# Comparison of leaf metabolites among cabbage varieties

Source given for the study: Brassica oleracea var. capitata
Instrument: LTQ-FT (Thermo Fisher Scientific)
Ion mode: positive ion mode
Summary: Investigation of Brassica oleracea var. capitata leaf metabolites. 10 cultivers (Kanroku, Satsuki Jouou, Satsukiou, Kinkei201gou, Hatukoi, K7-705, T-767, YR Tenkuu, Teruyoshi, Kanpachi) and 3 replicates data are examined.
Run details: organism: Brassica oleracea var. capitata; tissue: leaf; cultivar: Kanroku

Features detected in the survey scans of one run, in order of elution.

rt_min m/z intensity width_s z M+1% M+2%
0.52 609.238 5.1e4 37 - - -
0.52 810.339 3.7e4 13 2 88 -
0.52 1101.632 2.3e4 35 - - -
0.52 811.441 2.1e4 29 - - -
0.52 313.992 1.2e4 22 - - -
0.52 1217.520 1.0e4 15 1 70 -
0.52 535.273 8.4e3 12 - - -
0.52 819.919 7.2e3 12 - - -
0.52 810.978 7.1e3 40 2 54 -
0.52 1361.716 6.7e3 10 - - -
0.52 811.942 6.6e3 31 - - -
0.52 236.186 6.1e3 20 - - -
0.55 1123.722 1.9e4 22 - - -
0.57 307.989 1.8e4 16 - - -
0.62 1233.552 6.3e3 12 - - -
0.74 235.183 4.0e4 10 - - -
0.74 311.988 2.4e4 13 - - -
0.74 818.397 1.5e4 38 2 105 -
0.74 835.411 1.5e4 13 - - -
0.74 818.368 1.4e4 16 2 95 -
0.74 642.275 1.2e4 16 - - -
0.77 235.176 3.3e4 16 - - -
0.77 1101.618 2.9e4 17 - - -
0.77 1120.729 1.5e4 10 - - -
0.77 269.948 1.4e4 8 - - -
0.77 376.028 1.3e4 24 - - -
0.77 1080.220 1.3e4 7 - - -
0.77 265.956 1.2e4 9 - - -
0.77 611.262 8.5e3 16 - - -
0.77 1103.626 8.3e3 13 - - -
0.77 611.308 7.6e3 6 - - -
0.81 1336.876 9.4e3 59 - - -
0.81 267.946 6.5e3 26 - - -
0.81 377.036 6.2e3 7 - - -
0.84 540.946 4.9e4 6 - - -
0.84 626.280 1.8e4 45 - - -
0.84 313.991 1.8e4 7 - - -
0.84 1081.223 1.3e4 7 - - -
0.84 308.977 1.2e4 22 - - -
0.84 611.300 9.4e3 30 - - -
0.93 310.998 1.7e4 22 - - -
0.98 540.612 4.8e4 6 - - -
0.98 311.992 3.5e4 9 - - -
0.98 1102.621 1.8e4 19 - - -
0.98 1495.835 1.4e4 32 - - -
0.98 1080.219 1.4e4 18 - - -
0.98 269.948 1.4e4 14 - - -
0.98 313.991 1.2e4 7 - - -
0.98 810.330 1.0e4 38 - - -
0.98 812.920 9.5e3 14 - - -
0.98 812.407 9.5e3 22 - - -
0.98 1123.048 9.4e3 9 - - -
0.98 1217.468 7.0e3 27 - - -
1.01 811.877 1.5e4 19 - - -
1.01 307.989 9.1e3 9 - - -
1.01 378.025 8.4e3 13 - - -
1.03 819.417 2.6e4 18 - - -
1.03 579.271 1.3e4 48 - - -
1.03 608.273 1.0e4 14 - - -
1.03 309.986 9.8e3 7 - - -
1.03 265.949 8.2e3 30 - - -
1.06 1123.719 1.8e4 18 - - -
1.06 308.010 8.6e3 16 - - -
1.06 810.477 7.9e3 10 - - -
1.15 810.939 4.9e4 19 1 15 -
1.15 810.340 4.7e4 13 2 87 -
1.15 1101.633 2.3e4 15 1 60 23
1.15 612.290 2.2e4 18 - - -
1.15 311.999 2.1e4 7 - - -
1.15 611.278 2.0e4 10 - - -
1.15 309.986 1.8e4 10 - - -
1.15 269.948 1.8e4 10 - - -
1.15 313.992 1.6e4 13 - - -
1.15 534.938 1.5e4 10 - - -
1.15 1361.217 1.4e4 9 - - -
1.15 810.300 1.1e4 10 - - -
1.15 829.392 1.1e4 15 - - -
1.15 1217.519 1.0e4 10 1 56 -
1.15 265.956 8.5e3 13 - - -
1.15 267.954 7.6e3 11 - - -
1.15 1115.025 7.5e3 15 - - -
1.15 1361.714 6.4e3 10 - - -
1.15 819.921 6.3e3 12 - - -
1.17 1361.765 5.2e4 19 - - -
1.17 810.956 1.8e4 21 - - -
1.17 311.991 1.6e4 9 - - -
1.17 1080.556 1.3e4 9 3 151 -
1.17 267.948 8.8e3 18 - - -
1.17 608.275 8.5e3 12 - - -
1.20 1124.722 1.3e4 36 - - -
1.20 609.228 9.9e3 19 - - -
1.20 223.460 6.2e3 12 - - -
1.28 378.030 8.3e3 9 - - -
1.40 810.842 1.7e4 8 - - -
1.40 312.000 9.5e3 8 - - -
1.40 570.827 7.5e3 9 - - -
1.40 381.036 6.3e3 8 - - -
1.43 540.612 3.9e4 6 - - -
1.43 310.994 9.5e3 9 - - -
1.58 1115.024 9.0e3 21 - - -
